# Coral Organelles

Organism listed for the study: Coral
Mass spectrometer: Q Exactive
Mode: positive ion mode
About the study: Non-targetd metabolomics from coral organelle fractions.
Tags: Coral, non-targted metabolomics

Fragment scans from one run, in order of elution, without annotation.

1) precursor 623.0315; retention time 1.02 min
ms2 = {331.952: 22, 351.959: 20, 393.970: 31, 413.976: 22, 455.987: 29, 475.991: 36, 477.990: 51, 540.003: 100, 558.017: 38, 623.032: 86}

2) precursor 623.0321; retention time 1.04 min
ms2 = {331.951: 14, 393.970: 21, 413.976: 13, 415.974: 13, 455.987: 16, 475.993: 22, 477.989: 34, 540.005: 100, 558.016: 33, 623.032: 88}

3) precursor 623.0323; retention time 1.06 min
ms2 = {393.969: 23, 413.976: 14, 415.971: 15, 455.986: 19, 475.992: 24, 477.989: 40, 540.005: 100, 541.006: 13, 558.016: 32, 623.032: 99}

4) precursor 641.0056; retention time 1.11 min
ms2 = {101.065: 5, 333.948: 6, 455.047: 5, 455.976: 7, 456.861: 7, 518.009: 6, 539.964: 5, 602.022: 100, 603.019: 7, 641.005: 10}

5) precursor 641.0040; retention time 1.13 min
ms2 = {204.966: 7, 455.977: 8, 518.003: 9, 540.019: 16, 582.003: 12, 601.931: 9, 602.024: 100, 603.019: 29, 603.985: 8, 604.068: 7}

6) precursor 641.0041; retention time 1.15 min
ms2 = {351.997: 5, 414.955: 5, 416.827: 5, 455.988: 6, 538.030: 6, 540.008: 15, 602.018: 100, 603.034: 6, 622.029: 5, 638.002: 8}

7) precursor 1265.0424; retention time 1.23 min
ms2 = {174.059: 5, 377.283: 7, 452.861: 6, 566.358: 5, 622.042: 6, 643.868: 10, 644.010: 100, 644.936: 5, 645.012: 23, 820.166: 6}

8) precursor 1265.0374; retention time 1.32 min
ms2 = {365.002: 5, 546.786: 6, 567.065: 5, 622.024: 12, 644.007: 100, 645.020: 20, 830.651: 7, 910.703: 5}

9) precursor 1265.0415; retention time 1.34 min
ms2 = {518.732: 6, 573.908: 5, 603.621: 5, 622.035: 5, 643.779: 7, 643.940: 17, 644.010: 100, 645.010: 21, 803.481: 4, 1211.621: 6}

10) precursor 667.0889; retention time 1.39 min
ms2 = {266.900: 3, 284.967: 5, 455.994: 4, 476.995: 4, 539.995: 12, 582.008: 4, 602.022: 4, 621.934: 7, 622.027: 100, 623.033: 18}

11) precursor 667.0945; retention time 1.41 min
ms2 = {351.980: 5, 393.982: 6, 424.073: 4, 477.980: 5, 540.009: 14, 602.023: 9, 621.936: 4, 622.031: 100, 623.035: 17, 624.045: 4}

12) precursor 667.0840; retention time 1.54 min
ms2 = {338.865: 3, 413.967: 4, 540.009: 12, 602.026: 10, 621.919: 6, 621.955: 8, 622.032: 100, 622.216: 4, 622.982: 4, 623.029: 17}

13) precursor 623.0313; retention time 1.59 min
ms2 = {393.970: 21, 413.976: 14, 415.972: 14, 455.987: 19, 475.994: 22, 477.988: 35, 540.006: 100, 541.007: 12, 558.016: 33, 623.032: 94}

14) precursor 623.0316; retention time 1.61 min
ms2 = {393.969: 24, 413.976: 14, 415.972: 13, 455.986: 19, 475.993: 23, 477.990: 40, 540.005: 96, 541.008: 12, 558.016: 38, 623.032: 100}

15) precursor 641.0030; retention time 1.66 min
ms2 = {389.924: 5, 518.017: 6, 540.004: 6, 582.018: 11, 601.867: 5, 601.912: 8, 601.950: 5, 602.019: 100, 603.019: 12, 641.002: 6}

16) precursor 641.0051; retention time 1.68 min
ms2 = {455.978: 7, 498.471: 4, 518.017: 6, 540.017: 11, 582.007: 4, 601.907: 4, 602.021: 100, 603.037: 17, 637.971: 6, 641.004: 9}

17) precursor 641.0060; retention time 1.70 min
ms2 = {164.923: 4, 253.977: 4, 459.971: 4, 477.992: 10, 538.023: 5, 540.004: 15, 582.021: 13, 601.871: 5, 602.020: 100, 603.022: 7}

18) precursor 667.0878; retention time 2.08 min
ms2 = {416.951: 4, 455.983: 7, 477.977: 3, 540.006: 17, 541.012: 3, 558.034: 3, 582.023: 3, 602.017: 4, 622.026: 100, 623.034: 17}

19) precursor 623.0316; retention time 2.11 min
ms2 = {331.953: 13, 393.969: 22, 413.975: 16, 415.972: 14, 455.986: 22, 475.992: 21, 477.987: 40, 540.004: 100, 558.015: 34, 623.029: 84}

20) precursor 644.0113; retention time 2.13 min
ms2 = {393.960: 7, 456.004: 9, 457.988: 7, 477.998: 12, 522.003: 7, 542.014: 10, 562.006: 12, 581.993: 8, 602.018: 100, 603.029: 11}

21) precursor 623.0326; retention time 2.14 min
ms2 = {393.969: 22, 413.977: 11, 415.973: 12, 455.987: 21, 475.994: 22, 477.989: 37, 540.005: 100, 541.009: 11, 558.018: 33, 623.033: 98}

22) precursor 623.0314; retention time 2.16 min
ms2 = {331.952: 12, 393.968: 23, 413.977: 14, 415.971: 15, 455.987: 20, 475.994: 23, 477.989: 41, 540.005: 100, 558.016: 34, 623.032: 99}

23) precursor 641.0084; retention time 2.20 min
ms2 = {385.121: 6, 518.008: 5, 539.999: 5, 540.043: 5, 542.005: 6, 582.003: 7, 602.025: 100, 603.033: 14, 637.956: 6, 641.010: 13}

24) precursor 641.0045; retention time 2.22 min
ms2 = {322.337: 7, 407.862: 8, 505.905: 8, 518.010: 17, 537.995: 10, 540.013: 12, 582.023: 20, 601.955: 18, 602.027: 100, 603.022: 16}

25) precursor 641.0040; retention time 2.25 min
ms2 = {125.994: 5, 210.014: 5, 393.967: 8, 427.058: 7, 455.984: 16, 517.996: 6, 540.007: 7, 601.916: 5, 602.019: 100, 603.023: 30}

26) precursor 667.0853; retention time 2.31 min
ms2 = {352.942: 7, 394.978: 6, 477.988: 11, 478.975: 5, 540.004: 11, 559.018: 5, 602.010: 9, 622.030: 100, 623.027: 23, 624.012: 9}

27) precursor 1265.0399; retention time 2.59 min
ms2 = {554.375: 7, 594.619: 5, 622.034: 15, 623.007: 6, 644.011: 100, 645.027: 18, 684.992: 6, 791.446: 6, 808.195: 5, 1032.234: 8}

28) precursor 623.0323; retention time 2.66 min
ms2 = {393.970: 24, 413.976: 18, 415.971: 14, 455.987: 22, 475.993: 26, 477.989: 41, 540.006: 100, 541.008: 13, 558.016: 33, 623.032: 92}

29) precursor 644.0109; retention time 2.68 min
ms2 = {435.981: 9, 517.995: 12, 561.999: 9, 582.016: 17, 602.019: 100, 603.022: 10, 604.014: 8, 619.955: 8, 622.014: 8, 644.009: 100}

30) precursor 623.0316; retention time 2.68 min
ms2 = {393.970: 25, 413.976: 14, 415.973: 16, 455.986: 22, 475.993: 23, 477.989: 35, 540.005: 100, 541.009: 13, 558.016: 33, 623.031: 93}

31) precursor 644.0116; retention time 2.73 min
ms2 = {128.072: 9, 373.956: 12, 519.992: 12, 538.013: 9, 539.998: 13, 582.016: 22, 602.025: 100, 603.023: 25, 639.963: 13, 644.010: 57}

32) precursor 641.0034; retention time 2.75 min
ms2 = {393.964: 4, 394.914: 5, 520.003: 4, 540.011: 5, 540.991: 4, 582.025: 14, 602.022: 100, 603.032: 10, 618.662: 5, 637.977: 8}

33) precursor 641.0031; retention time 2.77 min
ms2 = {310.982: 7, 460.811: 8, 517.997: 9, 521.998: 6, 539.999: 10, 582.017: 17, 602.021: 100, 603.021: 19, 637.978: 9, 641.010: 7}

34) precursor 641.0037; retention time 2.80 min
ms2 = {233.005: 4, 269.935: 5, 307.985: 5, 362.886: 4, 373.984: 5, 517.999: 5, 538.013: 4, 602.025: 100, 603.026: 19, 637.984: 8}

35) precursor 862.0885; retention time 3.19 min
ms2 = {181.045: 10, 241.068: 100, 564.472: 5, 577.214: 6, 644.008: 12, 724.387: 6, 768.767: 5, 786.487: 8, 795.306: 7, 860.038: 5}

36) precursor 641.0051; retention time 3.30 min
ms2 = {156.108: 10, 195.118: 6, 413.978: 8, 439.965: 9, 497.461: 7, 540.012: 13, 582.021: 11, 582.990: 6, 602.020: 100, 603.032: 18}

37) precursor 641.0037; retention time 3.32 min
ms2 = {156.101: 12, 315.866: 7, 394.742: 6, 455.978: 7, 518.002: 7, 519.997: 6, 538.000: 7, 601.935: 8, 602.027: 100, 603.038: 6}

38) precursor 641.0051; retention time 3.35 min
ms2 = {98.065: 7, 186.963: 8, 417.277: 10, 511.739: 8, 540.006: 15, 577.535: 8, 584.082: 11, 602.026: 100, 603.035: 10, 641.003: 10}

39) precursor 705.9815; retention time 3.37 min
ms2 = {195.112: 12, 397.258: 6, 602.023: 15, 643.939: 6, 644.013: 100, 645.016: 13, 646.002: 6, 656.855: 7, 675.042: 6, 705.977: 32}

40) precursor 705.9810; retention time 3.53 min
ms2 = {162.050: 7, 512.087: 7, 602.009: 10, 644.013: 100, 645.014: 22, 677.981: 9, 685.990: 10, 701.920: 8, 702.408: 7, 705.990: 26}

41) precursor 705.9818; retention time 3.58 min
ms2 = {195.118: 6, 263.180: 6, 273.023: 4, 277.192: 7, 471.022: 6, 518.005: 4, 622.022: 6, 644.012: 100, 645.007: 15, 705.981: 12}

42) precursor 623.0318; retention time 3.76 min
ms2 = {331.953: 14, 393.970: 23, 413.976: 16, 415.971: 15, 455.986: 23, 475.993: 26, 477.989: 41, 540.005: 100, 558.016: 35, 623.031: 92}

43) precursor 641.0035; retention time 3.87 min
ms2 = {115.079: 5, 182.043: 5, 268.169: 6, 491.985: 5, 518.014: 6, 582.012: 5, 602.023: 100, 603.022: 11, 622.023: 7, 641.004: 10}

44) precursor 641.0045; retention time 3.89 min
ms2 = {112.077: 5, 334.073: 6, 440.993: 6, 517.996: 6, 537.999: 6, 542.029: 5, 582.043: 8, 602.022: 100, 603.029: 11, 640.996: 6}

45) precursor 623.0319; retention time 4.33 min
ms2 = {393.970: 23, 413.975: 14, 415.971: 14, 455.985: 20, 475.992: 24, 477.987: 37, 540.005: 100, 541.008: 13, 558.015: 32, 623.032: 84}

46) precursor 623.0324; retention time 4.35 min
ms2 = {331.953: 11, 393.970: 26, 413.977: 14, 415.973: 14, 455.988: 20, 475.994: 22, 477.989: 40, 540.006: 100, 558.014: 35, 623.032: 91}

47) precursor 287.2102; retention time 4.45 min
ms2 = {112.992: 6, 188.123: 9, 203.123: 6, 203.144: 28, 219.138: 6, 219.172: 100, 220.129: 5, 220.175: 16, 226.104: 6, 257.106: 5}

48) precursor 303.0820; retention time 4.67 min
ms2 = {121.029: 16, 142.063: 4, 149.023: 100, 150.027: 8, 237.104: 6, 242.979: 4, 245.079: 9, 271.090: 5, 284.142: 5, 303.081: 16}

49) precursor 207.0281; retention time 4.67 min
ms2 = {121.028: 23, 122.030: 2, 149.023: 100, 150.026: 11}

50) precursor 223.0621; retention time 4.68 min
ms2 = {119.089: 45, 149.023: 65, 166.985: 86, 167.989: 47, 169.002: 46, 191.996: 50, 207.033: 100, 209.013: 97, 210.115: 51, 215.026: 43}

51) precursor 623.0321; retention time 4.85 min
ms2 = {331.952: 12, 393.969: 26, 413.976: 14, 415.972: 18, 455.988: 23, 475.993: 25, 477.989: 40, 540.007: 100, 558.017: 36, 623.032: 89}

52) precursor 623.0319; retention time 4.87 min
ms2 = {393.969: 28, 413.975: 15, 415.971: 16, 455.986: 23, 475.993: 30, 477.989: 44, 540.007: 100, 541.008: 14, 558.016: 34, 623.032: 100}

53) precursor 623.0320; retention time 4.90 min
ms2 = {331.951: 13, 393.969: 26, 413.977: 14, 415.973: 13, 455.986: 22, 475.993: 26, 477.989: 44, 540.006: 100, 558.017: 31, 623.033: 88}

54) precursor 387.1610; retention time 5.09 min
ms2 = {136.921: 56, 154.932: 31, 172.941: 29, 190.952: 100, 192.951: 6, 208.964: 35, 341.125: 22, 342.121: 7, 344.875: 6, 359.139: 9}

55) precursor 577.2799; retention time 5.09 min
ms2 = {99.041: 3, 126.100: 3, 142.940: 38, 209.152: 3, 236.086: 3, 311.125: 100, 312.132: 15, 313.115: 5, 329.139: 3, 353.145: 3}

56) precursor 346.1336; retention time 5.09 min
ms2 = {136.923: 20, 154.934: 28, 156.942: 6, 172.943: 27, 190.952: 100, 208.963: 17, 213.969: 9, 243.167: 6, 259.204: 5, 290.920: 5}

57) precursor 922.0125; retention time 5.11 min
ms2 = {190.953: 13, 208.965: 3, 213.970: 4, 311.127: 2, 323.125: 2, 341.130: 21, 342.129: 3, 359.140: 7, 509.322: 2, 922.011: 100}

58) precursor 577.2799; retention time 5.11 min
ms2 = {142.940: 38, 311.075: 6, 311.127: 100, 312.097: 5, 312.128: 15, 313.118: 8, 329.130: 12, 350.004: 3, 352.152: 7, 365.046: 3}

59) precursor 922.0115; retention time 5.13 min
ms2 = {190.954: 6, 208.960: 2, 213.973: 3, 311.126: 3, 341.127: 15, 342.134: 4, 359.141: 7, 509.319: 4, 790.003: 3, 922.013: 100}

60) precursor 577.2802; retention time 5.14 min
ms2 = {142.939: 44, 143.947: 4, 158.896: 3, 219.161: 3, 271.049: 3, 311.126: 100, 312.130: 21, 313.119: 7, 329.130: 5}

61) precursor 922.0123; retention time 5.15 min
ms2 = {190.953: 9, 213.969: 6, 288.919: 2, 311.124: 6, 341.130: 17, 342.132: 3, 359.141: 11, 491.310: 2, 509.314: 2, 922.015: 100}

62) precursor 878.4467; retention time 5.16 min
ms2 = {172.945: 14, 190.954: 69, 208.964: 12, 213.971: 28, 305.111: 12, 311.126: 20, 323.117: 22, 341.129: 100, 342.135: 26, 359.138: 52}

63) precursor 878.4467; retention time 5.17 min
ms2 = {190.953: 44, 195.957: 12, 208.963: 13, 213.969: 18, 311.126: 14, 323.117: 25, 341.131: 100, 359.141: 52, 360.140: 9, 509.312: 10}

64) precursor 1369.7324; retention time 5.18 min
ms2 = {190.953: 48, 288.919: 33, 323.123: 24, 341.129: 100, 359.139: 68, 421.088: 89, 439.099: 61, 491.307: 26, 509.317: 58, 589.275: 24}

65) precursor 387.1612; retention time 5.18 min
ms2 = {136.921: 26, 154.932: 28, 172.942: 33, 190.953: 100, 208.965: 20, 261.177: 9, 323.117: 11, 341.130: 41, 344.873: 6, 359.134: 8}

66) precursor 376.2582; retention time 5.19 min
ms2 = {208.142: 7, 209.131: 33, 218.131: 16, 219.121: 7, 275.172: 12, 292.201: 50, 293.189: 21, 302.186: 43, 303.189: 12, 376.259: 100}

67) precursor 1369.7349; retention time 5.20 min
ms2 = {190.955: 45, 323.118: 23, 341.129: 100, 359.138: 57, 421.089: 60, 439.096: 56, 491.305: 29, 509.319: 66, 527.327: 24, 589.278: 27}

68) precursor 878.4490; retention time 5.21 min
ms2 = {190.953: 39, 208.961: 14, 213.966: 15, 288.928: 10, 311.128: 22, 323.118: 19, 341.129: 100, 342.130: 22, 343.128: 12, 359.138: 45}

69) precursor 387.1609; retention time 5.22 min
ms2 = {136.922: 13, 154.932: 15, 172.941: 36, 190.953: 100, 192.948: 10, 208.963: 34, 305.108: 6, 341.126: 34, 343.157: 5, 359.135: 11}

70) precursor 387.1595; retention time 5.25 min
ms2 = {136.922: 33, 154.933: 23, 172.942: 53, 190.952: 100, 208.964: 19, 261.176: 11, 305.112: 8, 323.120: 8, 341.128: 20, 359.138: 12}

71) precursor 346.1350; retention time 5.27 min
ms2 = {136.894: 5, 136.922: 30, 154.933: 17, 156.941: 5, 172.911: 11, 172.943: 33, 190.954: 100, 208.969: 26, 213.970: 5, 243.159: 6}

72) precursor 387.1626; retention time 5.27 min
ms2 = {136.921: 45, 154.932: 29, 172.942: 42, 190.953: 100, 208.965: 33, 261.174: 13, 305.114: 8, 323.117: 10, 341.128: 31, 359.146: 11}

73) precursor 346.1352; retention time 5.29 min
ms2 = {136.923: 40, 154.936: 24, 172.945: 27, 174.930: 8, 190.952: 100, 208.967: 18, 213.970: 8, 259.151: 6, 261.151: 7, 261.177: 6}

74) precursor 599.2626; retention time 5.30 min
ms2 = {95.084: 6, 135.083: 6, 142.940: 17, 184.076: 6, 263.195: 5, 311.124: 100, 312.124: 14, 313.132: 9, 331.128: 5, 558.014: 16}

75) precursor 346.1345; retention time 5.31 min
ms2 = {136.924: 26, 138.920: 7, 154.936: 25, 172.944: 46, 190.953: 100, 192.954: 9, 208.965: 34, 213.975: 7, 244.165: 6, 341.133: 7}

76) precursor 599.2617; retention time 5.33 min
ms2 = {101.070: 6, 142.891: 5, 142.940: 26, 197.129: 6, 225.076: 5, 239.107: 7, 311.125: 100, 312.129: 15, 313.120: 5, 352.161: 7}

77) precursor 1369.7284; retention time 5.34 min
ms2 = {190.953: 55, 208.964: 29, 288.923: 35, 341.130: 100, 359.138: 83, 421.087: 59, 439.098: 43, 491.309: 22, 509.312: 45, 527.327: 31}

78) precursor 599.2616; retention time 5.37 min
ms2 = {115.068: 6, 142.941: 12, 144.936: 6, 168.114: 6, 184.028: 6, 197.132: 6, 311.124: 100, 312.133: 22, 313.129: 12, 558.020: 7}

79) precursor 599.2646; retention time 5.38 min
ms2 = {119.062: 7, 142.940: 26, 144.938: 10, 293.084: 5, 311.126: 100, 312.129: 18, 313.126: 15, 444.289: 5, 558.015: 5, 599.271: 11}

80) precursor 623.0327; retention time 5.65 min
ms2 = {331.952: 12, 393.970: 21, 413.976: 15, 415.971: 15, 455.987: 21, 475.994: 24, 477.989: 36, 540.005: 100, 558.017: 31, 623.032: 85}

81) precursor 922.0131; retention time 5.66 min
ms2 = {266.206: 3, 311.124: 6, 337.062: 4, 425.079: 4, 509.228: 4, 531.691: 3, 644.007: 3, 654.156: 3, 677.983: 7, 922.011: 100}

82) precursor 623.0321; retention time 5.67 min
ms2 = {331.952: 13, 393.969: 24, 413.975: 18, 415.971: 16, 455.988: 21, 475.993: 27, 477.989: 45, 540.006: 100, 558.017: 33, 623.031: 95}

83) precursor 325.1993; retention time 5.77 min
ms2 = {111.042: 7, 135.037: 7, 153.057: 15, 191.105: 12, 192.109: 11, 209.116: 100, 210.118: 10, 220.104: 6, 237.109: 42, 238.113: 8}

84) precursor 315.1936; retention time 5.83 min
ms2 = {157.059: 6, 171.085: 7, 173.100: 6, 187.112: 100, 188.111: 11, 199.113: 7, 214.130: 6, 230.877: 6, 269.190: 7, 315.194: 11}

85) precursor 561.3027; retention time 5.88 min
ms2 = {104.107: 22, 132.100: 7, 196.858: 4, 216.984: 6, 247.058: 4, 250.067: 4, 275.117: 5, 421.297: 4, 505.067: 6, 561.302: 100}

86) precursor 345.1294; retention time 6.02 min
ms2 = {149.023: 100, 150.031: 5, 171.000: 3, 206.085: 2, 245.075: 9, 247.021: 2, 275.114: 2, 303.083: 66, 304.084: 6, 345.129: 17}

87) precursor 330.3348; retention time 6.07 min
ms2 = {106.084: 8, 130.091: 7, 218.073: 6, 241.168: 9, 286.309: 7, 302.203: 6, 304.107: 9, 312.326: 27, 313.342: 6, 330.334: 100}

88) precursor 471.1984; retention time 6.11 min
ms2 = {105.072: 7, 113.963: 8, 131.972: 11, 195.918: 7, 195.967: 8, 231.989: 12, 287.171: 11, 288.165: 8, 323.186: 9, 471.197: 100}

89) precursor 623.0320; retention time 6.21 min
ms2 = {331.953: 16, 393.971: 25, 413.976: 15, 415.972: 13, 455.987: 23, 475.992: 23, 477.990: 38, 540.006: 100, 558.017: 32, 623.032: 90}

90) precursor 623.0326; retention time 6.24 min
ms2 = {393.969: 21, 413.977: 12, 415.972: 13, 455.987: 20, 475.995: 22, 477.988: 37, 540.006: 97, 541.011: 13, 558.015: 30, 623.032: 100}

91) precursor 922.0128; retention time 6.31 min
ms2 = {112.966: 4, 273.140: 4, 277.097: 4, 291.072: 3, 311.120: 3, 330.841: 4, 333.247: 4, 392.315: 5, 596.996: 4, 922.014: 100}

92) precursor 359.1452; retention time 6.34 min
ms2 = {105.032: 1, 149.024: 11, 151.026: 1, 189.020: 1, 215.026: 1, 245.079: 3, 247.020: 2, 303.083: 25, 304.092: 3, 359.145: 100}

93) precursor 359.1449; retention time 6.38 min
ms2 = {149.022: 13, 150.028: 2, 245.078: 3, 257.144: 2, 275.151: 7, 293.159: 2, 301.146: 4, 303.084: 24, 304.095: 2, 359.145: 100}

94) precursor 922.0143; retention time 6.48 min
ms2 = {163.119: 4, 209.025: 4, 266.870: 4, 275.945: 4, 301.139: 90, 302.146: 11, 415.997: 5, 445.085: 4, 643.999: 7, 922.016: 100}

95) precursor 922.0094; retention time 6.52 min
ms2 = {159.116: 4, 182.055: 4, 222.076: 4, 269.050: 4, 301.140: 32, 302.110: 4, 302.142: 7, 525.132: 4, 593.541: 4, 922.010: 100}

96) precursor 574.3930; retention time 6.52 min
ms2 = {104.076: 10, 104.109: 71, 132.100: 36, 183.004: 7, 237.110: 8, 303.079: 9, 473.361: 10, 479.048: 8, 572.028: 14, 574.392: 100}

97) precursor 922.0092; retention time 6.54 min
ms2 = {141.060: 3, 301.109: 4, 301.139: 16, 301.217: 4, 302.130: 5, 305.171: 4, 424.709: 4, 677.961: 3, 705.183: 3, 922.013: 100}

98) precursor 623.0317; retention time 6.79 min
ms2 = {331.953: 14, 393.969: 26, 413.975: 18, 415.973: 14, 455.987: 18, 475.993: 21, 477.988: 41, 540.005: 100, 558.017: 35, 623.032: 81}

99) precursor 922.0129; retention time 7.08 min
ms2 = {140.073: 6, 272.058: 4, 291.185: 5, 295.116: 7, 297.137: 5, 301.146: 4, 644.010: 5, 653.328: 13, 790.042: 4, 922.004: 100}

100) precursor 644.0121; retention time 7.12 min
ms2 = {104.108: 100, 105.113: 8, 117.075: 6, 132.103: 19, 133.101: 7, 175.076: 5, 377.130: 6, 519.267: 10, 603.271: 5, 644.009: 5}

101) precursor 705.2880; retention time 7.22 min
ms2 = {184.074: 3, 206.153: 2, 258.148: 2, 267.118: 2, 317.933: 2, 389.218: 2, 424.853: 2, 562.015: 2, 644.003: 2, 705.290: 100}

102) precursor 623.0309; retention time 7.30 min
ms2 = {393.969: 22, 413.977: 17, 415.971: 17, 455.986: 20, 475.992: 22, 477.989: 43, 540.006: 100, 541.006: 13, 558.016: 34, 623.031: 87}

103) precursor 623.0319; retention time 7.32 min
ms2 = {331.952: 14, 393.969: 25, 413.976: 15, 415.970: 15, 455.987: 18, 475.992: 28, 477.989: 40, 540.006: 100, 558.014: 31, 623.031: 95}

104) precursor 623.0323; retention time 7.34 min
ms2 = {393.970: 27, 413.976: 17, 415.974: 18, 455.986: 24, 475.994: 26, 477.987: 36, 540.006: 100, 541.009: 14, 558.015: 33, 623.032: 85}

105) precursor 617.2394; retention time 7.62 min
ms2 = {101.017: 22, 331.954: 22, 353.959: 23, 413.980: 42, 415.973: 27, 477.984: 29, 540.005: 100, 543.202: 64, 544.196: 24, 617.241: 45}

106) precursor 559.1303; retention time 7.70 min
ms2 = {224.073: 5, 225.037: 7, 225.059: 14, 226.047: 12, 227.044: 12, 287.005: 11, 300.057: 7, 301.057: 13, 357.066: 5, 559.133: 100}

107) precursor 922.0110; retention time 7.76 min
ms2 = {121.069: 5, 165.930: 5, 184.894: 10, 259.085: 4, 340.989: 4, 423.752: 5, 919.413: 27, 920.417: 14, 920.475: 7, 922.014: 100}

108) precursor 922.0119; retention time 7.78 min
ms2 = {234.118: 6, 265.178: 6, 268.813: 5, 351.168: 6, 368.804: 6, 540.616: 6, 919.407: 18, 920.325: 6, 920.415: 25, 922.015: 100}

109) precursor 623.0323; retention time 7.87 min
ms2 = {331.954: 13, 393.970: 22, 413.976: 14, 415.973: 13, 455.989: 16, 475.993: 19, 477.989: 39, 540.007: 100, 558.021: 31, 623.032: 91}

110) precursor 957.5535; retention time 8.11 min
ms2 = {183.097: 5, 243.201: 5, 309.105: 4, 335.259: 12, 347.086: 5, 360.242: 5, 679.326: 10, 681.360: 8, 765.483: 4, 957.557: 100}

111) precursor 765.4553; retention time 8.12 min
ms2 = {109.108: 7, 125.000: 11, 131.091: 8, 133.099: 8, 184.073: 100, 185.077: 9, 243.087: 11, 289.146: 9, 515.264: 9, 765.451: 31}

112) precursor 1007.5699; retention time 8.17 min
ms2 = {120.081: 3, 267.206: 4, 360.265: 4, 679.340: 5, 680.326: 4, 705.351: 12, 706.342: 4, 731.363: 4, 732.355: 4, 1007.576: 100}

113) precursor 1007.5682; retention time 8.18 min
ms2 = {160.097: 7, 213.161: 8, 290.993: 7, 302.788: 7, 333.245: 8, 679.326: 18, 707.348: 9, 709.566: 7, 731.373: 19, 1007.574: 100}

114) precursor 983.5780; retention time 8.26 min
ms2 = {163.148: 3, 202.159: 3, 285.217: 3, 336.258: 4, 681.342: 9, 682.357: 4, 705.353: 8, 980.548: 2, 981.512: 3, 983.568: 100}

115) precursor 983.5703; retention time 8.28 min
ms2 = {184.889: 4, 335.254: 5, 336.254: 6, 347.093: 8, 681.343: 20, 683.352: 6, 705.344: 9, 706.357: 4, 821.542: 5, 983.572: 100}

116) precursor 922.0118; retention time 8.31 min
ms2 = {184.073: 13, 201.125: 5, 213.043: 6, 279.232: 6, 281.913: 6, 427.136: 5, 438.201: 5, 775.425: 5, 918.533: 5, 922.018: 100}

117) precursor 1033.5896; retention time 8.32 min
ms2 = {347.096: 4, 359.258: 4, 385.276: 3, 386.275: 4, 705.348: 11, 731.357: 19, 732.361: 5, 733.357: 4, 871.532: 3, 1033.587: 100}

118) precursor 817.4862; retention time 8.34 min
ms2 = {133.100: 1, 161.133: 1, 243.083: 4, 515.259: 25, 516.263: 7, 517.277: 1, 543.295: 21, 544.296: 8, 545.301: 2, 817.487: 100}
